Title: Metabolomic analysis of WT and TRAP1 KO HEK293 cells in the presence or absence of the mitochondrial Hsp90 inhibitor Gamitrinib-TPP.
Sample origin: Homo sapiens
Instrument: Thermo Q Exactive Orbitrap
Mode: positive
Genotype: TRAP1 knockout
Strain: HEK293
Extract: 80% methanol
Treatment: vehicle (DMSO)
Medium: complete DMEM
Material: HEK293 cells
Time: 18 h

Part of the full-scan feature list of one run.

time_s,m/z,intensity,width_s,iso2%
695,264.047,3.5e5,27,-
696,125.000,6.1e5,12,-
696,184.089,3.0e5,17,-
697,148.067,1.3e6,15,-
697,148.050,2.9e5,15,-
698,262.050,9.7e6,28,2
698,81.045,8.9e5,24,-
698,471.141,6.5e5,13,-
698,131.034,4.1e5,14,-
699,148.060,2.0e8,14,1
699,130.050,2.9e7,14,1
699,149.064,1.2e7,14,1
699,206.055,6.3e6,30,-
699,102.055,2.4e6,6,-
699,84.044,1.9e6,14,-
699,399.144,1.7e6,21,5
699,222.029,1.1e6,20,9
699,185.071,8.7e5,8,-
699,125.071,6.4e5,383,-
699,263.049,2.8e5,28,-
700,171.076,2.6e6,15,-
700,435.128,1.1e6,11,-
702,288.074,5.3e6,14,4
702,148.054,1.5e6,12,-
702,353.108,8.6e5,15,-
702,493.122,7.9e5,13,-
702,148.068,6.2e5,14,-
703,102.055,2.3e6,8,-
703,212.095,1.8e6,20,5
703,124.087,8.1e5,86,-
703,310.056,8.0e5,14,-
703,340.028,5.3e5,22,-
703,515.105,4.4e5,12,-
703,207.059,3.7e5,25,-
703,126.022,3.6e5,15,-
703,270.064,2.8e5,15,-
704,192.024,6.3e5,14,-
704,284.032,4.4e5,22,-
704,375.090,3.5e5,15,-
708,162.076,7.3e5,14,-
708,231.097,3.0e5,15,-
711,135.048,3.2e5,14,-
711,361.074,2.8e5,12,-
714,134.045,7.5e6,14,1
714,88.039,3.1e5,12,-
715,178.009,7.6e5,12,-
719,309.165,3.0e5,18,-
720,212.053,1.9e6,11,1
721,310.113,1.3e6,17,2
721,470.144,7.3e5,14,3
724,234.077,4.1e5,25,-
726,203.053,3.8e5,14,-
730,128.954,2.8e5,13,-
733,184.073,3.5e7,5,1
733,132.077,2.9e7,4,-
733,147.076,2.9e7,4,-
733,148.060,2.6e7,5,1
733,130.050,1.5e7,4,-
733,156.077,5.3e6,5,-
733,118.086,2.8e6,6,-
733,126.022,1.9e6,4,-
733,169.058,1.9e6,4,-
733,116.071,1.4e6,5,-
733,104.071,1.1e6,39,-
733,90.055,9.4e5,5,-
733,129.066,8.7e5,4,-
733,120.065,8.3e5,5,-
733,114.066,8.1e5,5,-
733,133.061,6.0e5,4,-
733,367.139,5.8e5,5,-
733,84.044,5.7e5,5,-
733,102.055,4.8e5,5,-
733,162.076,4.7e5,5,-
733,106.050,4.1e5,5,-
733,309.129,3.9e5,5,-
733,185.032,3.6e5,4,-
733,222.029,3.0e5,5,-
733,101.071,2.9e5,5,-
737,198.037,1.4e6,9,-
737,220.019,9.9e5,8,-
737,242.077,3.6e5,10,-
739,245.057,1.2e6,9,4
740,171.076,3.4e5,12,-
744,223.075,8.9e6,16,4
745,234.025,1.8e6,18,1
745,445.061,8.8e5,16,3
745,434.110,6.5e5,12,4
745,216.014,6.0e5,18,-
745,656.096,4.2e5,13,-
745,290.020,3.0e5,17,-
746,212.043,5.3e7,13,1
746,470.144,1.1e6,13,3
746,213.040,5.5e5,13,-
748,423.079,3.2e6,12,3
748,634.114,7.3e5,11,4
748,395.109,4.0e5,11,-
750,262.050,1.9e6,15,3
751,337.171,4.0e6,14,2
752,309.165,1.5e6,11,2
752,124.087,6.4e5,337,-
752,295.150,3.3e5,15,-
752,263.124,3.1e5,11,-
754,428.037,1.6e6,16,3
755,608.089,1.9e6,13,5
755,385.127,6.9e5,13,4
755,625.115,6.5e5,13,6
756,104.071,6.4e5,11,-
756,630.071,4.2e5,11,5
761,204.087,4.0e6,9,1
761,186.076,1.1e6,9,-
761,138.055,5.6e5,9,-
766,336.894,4.0e5,31,-
768,416.860,7.1e5,22,3
768,433.887,4.5e5,22,3
769,192.032,4.6e6,14,4
769,438.842,7.4e5,28,3
769,146.027,6.2e5,15,6
773,243.026,3.6e5,18,-
786,147.076,3.4e6,5,-
798,310.113,4.3e6,14,2
799,186.016,3.4e5,17,-
812,147.076,4.7e6,5,-
812,130.050,1.7e6,6,-
812,584.089,6.1e5,14,5
812,309.129,2.9e5,5,-
813,405.009,3.2e5,24,-
816,508.003,1.0e7,16,3
816,212.095,1.7e6,20,4
816,181.028,6.8e5,22,-
816,525.030,6.4e5,16,4
816,570.999,5.0e5,15,16
817,529.986,1.3e6,19,3
817,222.055,4.9e5,18,-
821,83.060,1.1e6,10,-
822,247.094,5.3e5,28,-
823,136.062,1.1e6,33,-
823,422.036,4.4e5,24,3
827,277.103,3.5e5,14,-
842,274.014,3.7e5,18,5
843,203.150,7.0e5,19,-
843,404.025,2.8e5,17,-
845,613.159,6.1e6,13,10
845,635.141,8.2e5,14,10
845,309.165,3.4e5,14,-
847,83.060,1.1e6,243,-
861,327.080,1.7e6,13,2
862,305.098,1.8e6,13,2
869,263.087,8.0e5,14,2
872,189.160,2.9e5,20,-
875,249.072,3.6e5,14,-
881,142.939,3.1e5,20,-
887,502.002,2.3e6,18,4
887,506.958,7.0e5,20,4
889,484.976,1.0e6,18,4
904,483.992,1.1e6,20,3
920,133.097,1.2e6,32,-
940,142.948,6.2e5,249,-
941,164.930,2.8e5,246,-
950,523.998,7.9e5,20,4
964,147.113,5.0e5,5,-
965,123.055,3.3e5,26,-
983,130.086,3.3e6,25,-
985,147.113,1.2e7,25,-
989,169.095,3.9e5,28,-
989,191.077,3.7e5,29,-
1019,175.119,2.7e7,34,-
1019,176.116,3.9e5,33,-
1021,197.101,3.7e5,26,-
1024,130.098,3.2e5,30,-
1028,114.091,2.1e6,444,-
1045,123.055,3.8e5,162,-
1046,322.077,1.8e6,16,2
1048,344.059,1.5e6,16,2
1087,102.128,2.7e5,706,-
1131,388.342,4.9e5,406,-
1137,128.954,4.9e5,142,-
1137,227.061,2.8e5,161,-
1249,181.028,3.7e5,4,-
1249,114.073,3.2e5,5,-
1249,140.002,2.7e5,5,-
1250,124.087,6.5e5,8,-
1250,136.062,5.2e5,5,-
1287,98.071,7.6e6,7,-
1288,128.118,9.8e5,8,-
1290,84.044,3.6e5,6,-
1291,98.071,1.5e7,10,-
1291,123.079,1.3e7,20,22
1291,81.045,3.7e6,9,-
1291,82.053,2.2e6,9,-
1291,87.080,1.8e6,13,-
1291,85.040,1.5e6,9,-
1291,97.063,9.0e5,8,-
1291,94.053,4.3e5,10,-
1291,122.071,4.2e5,9,-
1291,72.068,4.1e5,6,-
1291,95.060,3.5e5,8,-
1292,73.047,6.4e5,12,-
1293,125.090,1.4e7,10,4
1293,297.082,4.0e6,20,-
1293,149.082,3.2e6,13,-
